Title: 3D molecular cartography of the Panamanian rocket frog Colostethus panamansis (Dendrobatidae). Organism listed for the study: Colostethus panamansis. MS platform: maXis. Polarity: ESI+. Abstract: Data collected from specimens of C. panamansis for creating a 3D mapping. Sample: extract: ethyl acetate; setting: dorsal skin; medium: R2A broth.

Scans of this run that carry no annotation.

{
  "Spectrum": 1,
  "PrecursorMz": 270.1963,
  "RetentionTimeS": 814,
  "mzs": [225.159, 226.158, 168.103, 167.116, 207.150, 227.148, 140.111, 210.112],
  "intensities": [100, 18, 18, 8, 7, 4, 4, 4]
}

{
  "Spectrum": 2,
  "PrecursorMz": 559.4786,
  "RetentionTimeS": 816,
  "mzs": [557.406, 102.091, 172.104, 513.294, 556.553, 193.081, 237.109, 209.074, 175.031, 205.128, 417.283, 399.195, 329.121, 519.012, 171.061, 289.219, 295.115, 433.324, 504.404, 311.150, 514.358, 97.066],
  "intensities": [100, 93, 82, 79, 78, 77, 76, 70, 67, 64, 62, 61, 60, 58, 57, 57, 57, 57, 57, 55, 54, 53]
}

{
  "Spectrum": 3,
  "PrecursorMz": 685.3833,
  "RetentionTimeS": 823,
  "mzs": [359.027, 225.040, 239.093, 429.083, 167.059, 360.029, 149.044, 356.072, 223.061, 299.060, 355.069, 341.014, 361.028, 101.073, 429.124, 683.289, 357.071, 221.079, 400.994, 609.401, 124.050, 629.248, 284.996, 407.251, 419.008, 295.106, 325.166, 209.156, 227.040, 475.015, 168.067, 257.069, 309.265, 367.167, 343.007, 252.986],
  "intensities": [100, 42, 41, 29, 23, 20, 19, 18, 15, 13, 13, 12, 11, 11, 11, 11, 10, 10, 10, 9, 9, 8, 8, 8, 8, 8, 8, 8, 8, 8, 7, 7, 7, 7, 7, 7]
}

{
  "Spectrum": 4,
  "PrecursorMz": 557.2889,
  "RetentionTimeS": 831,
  "mzs": [273.178, 499.375, 274.186, 500.374, 251.125, 349.161, 181.086],
  "intensities": [100, 15, 12, 9, 5, 4, 4]
}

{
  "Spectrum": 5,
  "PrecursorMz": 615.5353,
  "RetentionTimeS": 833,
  "mzs": [273.176, 499.371, 274.182, 559.527, 237.105, 211.092, 121.065, 500.378, 193.089, 323.272, 613.537, 282.285, 241.114, 341.156, 176.033, 328.349, 229.051, 132.989, 175.117, 291.191, 364.801, 377.265, 378.987, 382.233, 296.100, 181.062, 277.142, 569.479, 341.111, 253.110, 426.670, 184.976, 429.993, 431.275],
  "intensities": [100, 33, 19, 16, 15, 12, 11, 10, 10, 10, 10, 9, 9, 8, 8, 8, 8, 7, 7, 7, 7, 7, 7, 7, 7, 7, 7, 7, 7, 6, 6, 6, 6, 6]
}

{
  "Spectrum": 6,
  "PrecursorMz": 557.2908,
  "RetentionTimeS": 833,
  "mzs": [273.180, 499.372, 274.184, 271.161, 500.374],
  "intensities": [100, 26, 16, 16, 5]
}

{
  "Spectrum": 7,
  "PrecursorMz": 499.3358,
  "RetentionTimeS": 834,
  "mzs": [273.178, 274.183, 271.166, 291.188],
  "intensities": [100, 15, 13, 4]
}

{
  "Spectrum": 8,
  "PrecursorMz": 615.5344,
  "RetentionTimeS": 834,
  "mzs": [273.178, 499.377, 559.512, 500.375, 274.174, 271.162, 309.161, 183.062, 317.175, 165.080, 311.137, 423.130, 179.068, 211.090, 433.168, 279.191, 327.144, 401.273, 169.043, 279.120, 210.124, 388.020, 130.156, 601.384, 613.549, 232.019, 137.091, 225.072, 251.089],
  "intensities": [100, 18, 16, 14, 11, 11, 7, 6, 6, 5, 5, 5, 5, 5, 5, 5, 5, 5, 5, 5, 5, 4, 4, 4, 4, 4, 4, 4, 4]
}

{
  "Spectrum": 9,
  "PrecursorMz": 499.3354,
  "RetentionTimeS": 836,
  "mzs": [273.179, 274.183, 271.166],
  "intensities": [100, 14, 12]
}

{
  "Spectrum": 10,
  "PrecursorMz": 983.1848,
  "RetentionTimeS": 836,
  "mzs": [355.069, 371.102, 299.058, 359.028, 429.091, 445.117, 430.088, 356.066, 372.101, 301.059, 373.093, 431.087, 303.018, 360.025, 223.067, 357.066, 297.083, 285.013, 503.109, 446.121, 225.039, 374.089, 281.054, 447.116, 415.031, 298.076, 239.103, 361.029],
  "intensities": [100, 39, 33, 27, 27, 26, 25, 24, 16, 15, 13, 12, 11, 11, 11, 11, 10, 8, 8, 8, 8, 8, 7, 7, 5, 5, 4, 4]
}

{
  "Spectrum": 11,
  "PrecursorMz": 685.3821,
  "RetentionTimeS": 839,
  "mzs": [273.173, 685.381, 274.174, 220.033, 122.064, 197.090, 496.278, 341.030, 447.064, 616.964, 311.153, 323.151, 263.061, 277.094, 226.063, 307.156, 189.118, 263.014, 683.370, 357.143, 509.378, 620.984, 173.017, 301.304, 443.388, 163.067, 233.179, 174.113, 571.522, 388.297, 138.902, 435.242, 261.089, 347.183, 356.077, 571.376],
  "intensities": [100, 71, 52, 44, 43, 41, 41, 41, 40, 40, 40, 37, 37, 37, 37, 36, 35, 35, 35, 35, 35, 34, 34, 34, 34, 33, 33, 33, 33, 33, 32, 32, 32, 31, 31, 31]
}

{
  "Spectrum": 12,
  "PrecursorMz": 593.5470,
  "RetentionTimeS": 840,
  "mzs": [310.310, 327.333, 311.309, 309.319, 282.278, 315.198, 261.079, 328.344, 245.066, 339.146, 413.104, 253.097, 339.347, 283.280, 303.078, 181.092, 369.236, 201.048, 265.173, 408.203, 254.820, 121.096, 312.309, 264.124, 198.018, 265.109, 233.125, 534.269, 303.186, 532.445, 269.138, 295.155, 426.139],
  "intensities": [100, 25, 15, 14, 13, 9, 8, 7, 6, 6, 6, 6, 6, 5, 5, 5, 5, 5, 5, 5, 5, 5, 5, 5, 5, 4, 4, 4, 4, 4, 4, 4, 4]
}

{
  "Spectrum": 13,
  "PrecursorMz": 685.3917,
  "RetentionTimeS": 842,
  "mzs": [683.613, 511.142, 559.534, 667.386, 487.330, 499.370, 317.207, 139.107, 630.529, 424.273, 273.176, 391.312, 592.299, 288.160, 559.396, 251.136, 497.316, 200.976, 488.468, 368.995, 281.129, 293.139, 197.080, 682.255, 106.963, 369.204, 179.106, 295.148, 625.291, 332.068, 219.026, 618.498, 131.001, 325.046, 381.223, 614.417],
  "intensities": [100, 98, 75, 74, 70, 70, 68, 67, 66, 65, 64, 64, 63, 61, 61, 57, 57, 55, 54, 53, 53, 53, 51, 51, 50, 50, 49, 49, 49, 49, 48, 48, 47, 47, 47, 47]
}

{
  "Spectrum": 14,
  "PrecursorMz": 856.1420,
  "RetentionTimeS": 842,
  "mzs": [299.063, 361.029, 357.064, 373.095, 356.068, 355.066, 301.057, 359.026, 371.095, 287.005, 359.064, 360.033, 300.060, 224.065, 285.009, 372.094, 447.124, 223.058, 358.078, 431.091, 167.056, 362.030, 375.081, 432.094, 251.027, 430.083, 505.108, 225.064, 417.025, 225.045, 284.011, 161.101, 374.088, 268.984, 323.166, 302.057],
  "intensities": [100, 74, 51, 50, 47, 47, 46, 43, 41, 39, 32, 29, 28, 25, 24, 22, 20, 19, 19, 19, 18, 18, 18, 16, 16, 15, 15, 15, 14, 14, 13, 13, 12, 12, 12, 12]
}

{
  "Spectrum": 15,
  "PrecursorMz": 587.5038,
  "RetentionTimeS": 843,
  "mzs": [379.342, 286.999, 401.056, 193.086, 146.968, 123.042, 309.130, 206.893, 529.461, 329.143, 585.545, 237.105, 527.237, 153.125, 207.007, 413.066, 570.441, 197.015, 311.140, 226.952, 173.080, 263.197, 131.004, 295.157, 417.349, 571.518, 346.844, 198.868, 259.120, 471.050],
  "intensities": [100, 98, 80, 73, 66, 62, 61, 60, 60, 57, 55, 54, 54, 53, 53, 52, 52, 52, 51, 49, 48, 48, 47, 47, 46, 46, 46, 45, 44, 43]
}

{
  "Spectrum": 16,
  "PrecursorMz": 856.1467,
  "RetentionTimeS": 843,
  "mzs": [356.070, 357.065, 300.069, 358.071, 299.052, 301.068, 355.068, 361.028, 360.024, 853.544, 371.102, 431.084, 227.042, 285.012, 373.106, 303.017, 429.088, 587.300, 256.825, 298.079, 373.078, 302.059, 359.032, 430.084, 318.148, 652.889, 396.246, 175.030, 432.080, 123.082, 853.713, 415.024, 427.932, 523.198, 226.954, 305.021],
  "intensities": [100, 94, 70, 60, 60, 49, 48, 47, 47, 46, 41, 39, 36, 36, 35, 34, 31, 31, 31, 31, 30, 28, 26, 26, 25, 25, 24, 23, 23, 22, 22, 22, 22, 22, 21, 21]
}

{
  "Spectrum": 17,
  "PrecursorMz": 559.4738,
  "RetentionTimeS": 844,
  "mzs": [273.176, 218.918, 380.198, 226.957, 175.033, 303.194, 301.078, 197.081, 132.993, 410.320, 275.190, 259.069, 415.227, 182.963, 207.060, 383.099, 259.125, 365.188, 557.440, 289.114, 119.161, 162.053, 379.187, 515.205, 216.927, 271.162, 299.169, 546.151, 221.061, 251.152, 423.122, 235.123, 291.157, 385.238, 253.149, 291.193],
  "intensities": [100, 46, 46, 42, 38, 38, 33, 29, 27, 27, 26, 24, 23, 22, 22, 22, 22, 22, 22, 21, 21, 21, 21, 21, 20, 20, 20, 20, 19, 19, 19, 19, 19, 19, 19, 19]
}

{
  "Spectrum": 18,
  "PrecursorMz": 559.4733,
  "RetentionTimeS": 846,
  "mzs": [226.952, 273.178, 175.032, 132.986, 196.867, 283.114, 216.922, 557.454, 260.819, 483.385, 329.154, 557.492, 379.202, 199.122, 256.823, 239.091, 258.937, 213.069, 295.154, 299.013, 271.166, 163.068, 197.077, 132.011, 238.158, 248.891, 357.194, 521.343, 515.319, 100.112, 123.044, 299.194, 442.300, 249.148, 170.965],
  "intensities": [100, 59, 50, 48, 39, 38, 37, 37, 31, 29, 28, 27, 27, 27, 27, 26, 26, 26, 26, 26, 26, 25, 25, 24, 23, 23, 23, 23, 22, 22, 22, 21, 21, 21, 20]
}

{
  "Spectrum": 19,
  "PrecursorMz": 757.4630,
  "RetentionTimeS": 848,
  "mzs": [226.951, 420.889, 216.927, 218.916, 691.507, 299.059, 352.910, 384.763, 388.235, 206.895, 692.512, 292.210, 300.941, 721.407, 516.889, 186.124, 272.045, 198.956, 641.295, 291.220, 488.865, 117.091, 256.975, 693.513, 636.286, 521.384, 544.501, 281.050, 190.117, 237.116, 280.996, 487.326, 374.187, 360.971, 385.177, 408.889],
  "intensities": [100, 89, 67, 65, 64, 56, 52, 52, 49, 47, 46, 46, 44, 44, 43, 41, 40, 40, 39, 38, 38, 38, 38, 38, 36, 36, 35, 35, 34, 34, 34, 34, 34, 34, 34, 33]
}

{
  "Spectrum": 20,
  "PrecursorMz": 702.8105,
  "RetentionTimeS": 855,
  "mzs": [226.951, 158.963, 362.926, 430.911, 294.939],
  "intensities": [100, 17, 14, 8, 5]
}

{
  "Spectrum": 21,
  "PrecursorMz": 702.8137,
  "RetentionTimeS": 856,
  "mzs": [226.950, 303.188, 217.054, 158.965, 403.282, 425.276, 362.919, 227.953, 123.044, 218.056, 303.145],
  "intensities": [100, 38, 28, 24, 9, 8, 7, 5, 4, 4, 4]
}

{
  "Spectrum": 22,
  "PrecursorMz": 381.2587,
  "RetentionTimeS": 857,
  "mzs": [336.228, 291.170, 234.113, 112.077, 279.170, 292.174, 225.159, 126.092, 236.127, 180.101, 263.138, 337.230, 178.085, 206.120, 178.122, 293.183, 308.196, 263.173, 322.211, 235.113, 206.083, 182.117, 306.215],
  "intensities": [100, 89, 51, 20, 19, 19, 18, 18, 16, 15, 14, 14, 13, 13, 9, 8, 5, 5, 5, 5, 5, 5, 4]
}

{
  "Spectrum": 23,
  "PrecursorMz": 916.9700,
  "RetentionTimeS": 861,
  "mzs": [301.165, 103.124, 217.106, 111.044, 213.115, 287.152, 199.098, 302.173, 181.083, 535.399, 203.093, 283.165, 195.099, 214.119, 894.404, 209.159, 315.182, 517.253, 912.193, 786.199, 117.092, 589.442, 830.434, 571.417, 167.068, 385.144, 203.890, 255.063, 273.137, 880.492, 610.772, 97.071, 104.126, 112.052, 472.927, 406.079],
  "intensities": [100, 55, 35, 32, 29, 25, 24, 22, 19, 16, 14, 13, 12, 12, 11, 10, 10, 10, 10, 9, 9, 8, 8, 8, 8, 8, 8, 8, 8, 8, 7, 7, 7, 7, 7, 7]
}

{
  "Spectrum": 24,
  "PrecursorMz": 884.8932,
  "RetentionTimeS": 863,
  "mzs": [301.165, 199.098, 217.107, 111.042, 287.149, 734.881, 213.115, 273.132, 734.369, 833.934, 789.402, 181.087, 653.359, 195.101, 835.415, 833.412, 545.786, 777.413, 723.382, 185.080, 302.164, 684.855, 653.851, 129.055, 203.093, 629.337, 736.361, 648.810, 792.386, 315.187, 776.401, 653.819, 840.943, 627.356, 872.917, 127.042],
  "intensities": [100, 62, 50, 48, 38, 38, 37, 36, 31, 27, 27, 24, 20, 20, 19, 19, 18, 18, 17, 17, 17, 16, 16, 16, 15, 15, 15, 14, 14, 14, 14, 14, 13, 13, 13, 13]
}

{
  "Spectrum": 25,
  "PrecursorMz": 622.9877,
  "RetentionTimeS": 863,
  "mzs": [540.005, 477.989, 558.015, 393.967, 475.995, 455.988, 413.974, 541.009, 415.974, 289.945, 365.315, 115.087, 331.948, 351.960, 269.939, 478.985, 349.961, 457.979, 204.976, 311.946, 559.009, 125.992, 329.959, 245.933, 292.945, 353.958, 309.953],
  "intensities": [100, 35, 30, 21, 17, 16, 13, 10, 9, 8, 7, 7, 7, 6, 6, 6, 6, 6, 5, 5, 5, 5, 5, 5, 4, 4, 4]
}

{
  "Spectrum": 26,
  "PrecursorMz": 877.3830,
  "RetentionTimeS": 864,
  "mzs": [301.160, 217.104, 273.131, 199.095, 213.113, 185.080, 111.045, 129.056, 231.123, 287.146, 646.321, 789.400, 203.090, 181.083, 728.369, 790.402, 214.111, 167.068, 490.241, 727.862, 726.359, 549.279, 855.362, 734.861, 769.390, 853.539, 200.100, 873.927, 782.381, 734.364, 656.316, 769.894, 644.844, 674.997, 771.432, 781.858],
  "intensities": [100, 79, 72, 63, 52, 49, 46, 43, 42, 41, 37, 34, 32, 29, 28, 27, 25, 24, 24, 23, 21, 20, 20, 19, 19, 19, 19, 19, 18, 18, 18, 18, 17, 17, 17, 16]
}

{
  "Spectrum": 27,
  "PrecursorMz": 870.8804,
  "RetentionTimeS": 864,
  "mzs": [273.134, 287.146, 199.093, 213.109, 185.078, 111.042, 789.405, 791.394, 217.107, 129.051, 653.340, 301.154, 862.414, 728.867, 790.394, 764.879, 736.378, 789.894, 867.942, 720.348, 232.930, 655.811, 809.419, 627.341, 619.324, 133.089, 769.386, 251.947, 675.845, 778.112, 624.821, 856.883, 727.891, 185.113, 755.366, 728.371],
  "intensities": [100, 97, 94, 80, 62, 56, 47, 46, 45, 45, 42, 40, 39, 38, 33, 32, 31, 29, 27, 27, 26, 24, 24, 23, 23, 23, 23, 22, 22, 22, 22, 22, 22, 21, 21, 21]
}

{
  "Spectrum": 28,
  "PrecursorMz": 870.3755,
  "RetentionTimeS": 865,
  "mzs": [199.094, 111.045, 273.131, 217.105, 185.080, 203.089, 287.150, 789.377, 129.055, 301.163, 213.109, 790.401, 791.395, 627.372, 167.069, 503.272, 807.398, 763.381, 538.280, 720.420, 730.362, 645.357, 833.438, 759.348, 504.249, 727.381, 274.131, 803.937, 820.408, 720.359, 721.353, 536.827, 603.345, 868.385, 184.067, 612.801],
  "intensities": [100, 93, 77, 74, 64, 50, 50, 42, 42, 39, 36, 29, 28, 28, 25, 25, 25, 24, 21, 21, 21, 19, 19, 19, 18, 18, 18, 18, 18, 17, 17, 17, 17, 17, 17, 17]
}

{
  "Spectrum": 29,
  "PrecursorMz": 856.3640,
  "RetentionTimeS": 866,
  "mzs": [199.095, 273.135, 185.080, 720.870, 301.161, 217.108, 712.863, 789.389, 771.424, 627.352, 819.904, 727.359, 734.707, 554.418, 111.045, 531.319, 203.086, 774.407, 791.437, 450.755, 845.409, 287.151, 566.784, 414.731, 695.014, 623.339, 632.325, 819.415, 115.050, 760.946, 483.445, 786.808, 114.056, 129.058, 720.343, 772.164],
  "intensities": [100, 90, 78, 61, 53, 41, 37, 36, 36, 34, 34, 33, 33, 32, 31, 30, 29, 28, 27, 26, 26, 26, 26, 26, 25, 25, 24, 24, 23, 23, 23, 23, 23, 23, 23, 23]
}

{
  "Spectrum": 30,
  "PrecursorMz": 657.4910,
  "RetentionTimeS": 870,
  "mzs": [381.310, 131.081, 114.055, 399.320, 382.312, 363.302, 132.065, 132.083, 157.059, 149.094, 364.305, 175.071, 318.278, 639.529],
  "intensities": [100, 94, 29, 29, 19, 11, 10, 6, 6, 6, 5, 5, 5, 5]
}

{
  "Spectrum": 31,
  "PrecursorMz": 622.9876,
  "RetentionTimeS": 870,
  "mzs": [540.004, 558.018, 477.990, 393.971, 455.988, 475.989, 415.970, 331.951, 413.980, 541.004, 351.958, 457.983, 269.939, 478.987, 289.940, 125.992, 395.963, 373.962],
  "intensities": [100, 38, 34, 31, 30, 26, 20, 15, 15, 13, 13, 7, 7, 7, 6, 6, 6, 6]
}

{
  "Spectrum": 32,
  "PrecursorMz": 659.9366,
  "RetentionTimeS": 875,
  "mzs": [131.083, 381.312, 399.326, 114.058, 382.312, 657.541, 364.304, 175.072, 400.333, 149.088, 338.752, 383.307, 157.058, 339.307, 251.238, 268.268, 233.222, 610.068, 392.319, 598.419, 132.090, 314.327, 419.042, 500.483, 521.835, 506.354, 363.306, 501.308, 426.301, 251.207, 269.248, 287.032, 296.247, 123.010, 149.044, 381.180],
  "intensities": [100, 86, 33, 21, 14, 14, 13, 11, 9, 7, 7, 7, 6, 6, 6, 6, 6, 6, 6, 6, 5, 5, 5, 5, 5, 5, 5, 5, 5, 5, 5, 5, 5, 4, 4, 4]
}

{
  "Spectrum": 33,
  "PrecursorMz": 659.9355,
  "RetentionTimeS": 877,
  "mzs": [131.082, 381.311, 399.322, 132.065, 382.309, 657.545, 149.090, 400.316, 114.050, 363.298, 233.217, 318.273, 251.243, 383.312, 452.861, 290.319, 138.132, 332.041, 386.894, 319.273, 471.022, 492.834, 426.030, 377.882, 494.988, 97.108, 140.064, 542.503, 622.511, 302.946, 564.260, 358.845, 339.321, 619.774, 304.982, 401.336],
  "intensities": [100, 92, 34, 23, 23, 20, 16, 10, 9, 8, 8, 8, 7, 6, 6, 6, 6, 6, 6, 6, 6, 6, 5, 5, 5, 5, 5, 5, 5, 4, 4, 4, 4, 4, 4, 4]
}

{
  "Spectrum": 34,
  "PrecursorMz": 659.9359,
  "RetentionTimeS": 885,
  "mzs": [131.081, 381.308, 114.053, 657.532, 382.310, 400.322, 399.326, 149.090, 363.307, 170.098, 484.822, 383.317, 251.233, 396.428, 258.922, 445.163, 593.865, 341.123, 402.333, 131.968, 383.961, 132.083, 424.066, 111.046, 157.054, 539.701, 105.885, 617.682, 469.697, 602.040, 528.777, 569.705, 278.932, 402.776, 547.811, 511.177],
  "intensities": [100, 72, 20, 19, 14, 12, 12, 11, 11, 11, 9, 9, 9, 8, 7, 7, 7, 7, 6, 6, 6, 6, 6, 6, 6, 6, 6, 6, 6, 6, 6, 6, 6, 5, 5, 5]
}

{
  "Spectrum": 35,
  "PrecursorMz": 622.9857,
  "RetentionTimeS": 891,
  "mzs": [540.006, 477.989, 558.015, 393.969, 475.994, 455.986, 415.973, 413.978, 541.011, 331.953, 351.958, 457.982, 289.941, 373.963, 269.936, 290.927, 395.968, 333.947, 287.947],
  "intensities": [100, 46, 35, 24, 23, 21, 20, 18, 13, 12, 10, 10, 7, 6, 6, 6, 5, 5, 5]
}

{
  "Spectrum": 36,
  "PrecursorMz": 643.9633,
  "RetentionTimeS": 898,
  "mzs": [114.051, 602.017, 131.080, 504.725, 602.306, 449.339, 586.167, 456.891, 339.019, 237.244, 349.816, 475.989, 585.945, 387.826, 454.828, 156.066, 409.952, 237.221, 193.009, 351.925, 455.952, 254.925, 280.961, 552.936, 622.054, 496.808, 615.578],
  "intensities": [100, 69, 64, 49, 45, 43, 43, 43, 42, 39, 38, 37, 37, 37, 34, 34, 33, 33, 32, 32, 31, 30, 29, 29, 29, 29, 29]
}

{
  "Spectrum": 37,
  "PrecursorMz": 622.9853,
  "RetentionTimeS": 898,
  "mzs": [540.006, 558.014, 477.989, 393.969, 475.992, 455.987, 413.976, 415.972, 331.954, 541.010, 351.960, 289.940, 269.936, 457.981, 287.947, 353.954, 267.941, 395.968, 373.964],
  "intensities": [100, 37, 34, 28, 25, 20, 15, 15, 12, 10, 9, 7, 7, 7, 6, 6, 5, 5, 4]
}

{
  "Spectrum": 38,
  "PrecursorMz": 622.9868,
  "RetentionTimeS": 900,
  "mzs": [540.005, 558.017, 477.987, 475.992, 455.987, 393.970, 415.970, 413.977, 331.951, 541.009, 457.981, 351.956, 289.943, 290.929, 478.985, 353.956, 125.992, 371.966, 333.950, 269.937, 373.962, 204.972],
  "intensities": [100, 37, 36, 24, 21, 20, 14, 14, 13, 12, 7, 7, 6, 6, 5, 5, 5, 5, 4, 4, 4, 4]
}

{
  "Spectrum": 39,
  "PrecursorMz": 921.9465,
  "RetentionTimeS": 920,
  "mzs": [644.016, 261.057, 299.894, 735.547, 453.981, 674.630, 801.933, 622.035, 842.763, 727.370, 840.376, 528.757, 619.554, 751.736, 610.811, 655.276, 835.700, 328.967],
  "intensities": [100, 54, 50, 48, 47, 44, 44, 44, 44, 43, 43, 42, 42, 41, 39, 38, 38, 37]
}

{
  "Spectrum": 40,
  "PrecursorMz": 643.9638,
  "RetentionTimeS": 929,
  "mzs": [602.008, 641.224, 246.931, 473.850, 474.903, 607.899, 267.116, 234.017, 542.650, 427.842, 320.931, 131.073, 133.059, 475.979, 280.951, 488.051, 369.294, 113.069, 569.727, 479.895, 295.809, 489.488, 222.976, 290.932, 444.711, 161.057, 527.807, 518.017],
  "intensities": [100, 56, 52, 51, 48, 47, 46, 44, 43, 43, 42, 40, 40, 40, 40, 39, 39, 38, 38, 37, 37, 37, 36, 36, 35, 34, 33, 33]
}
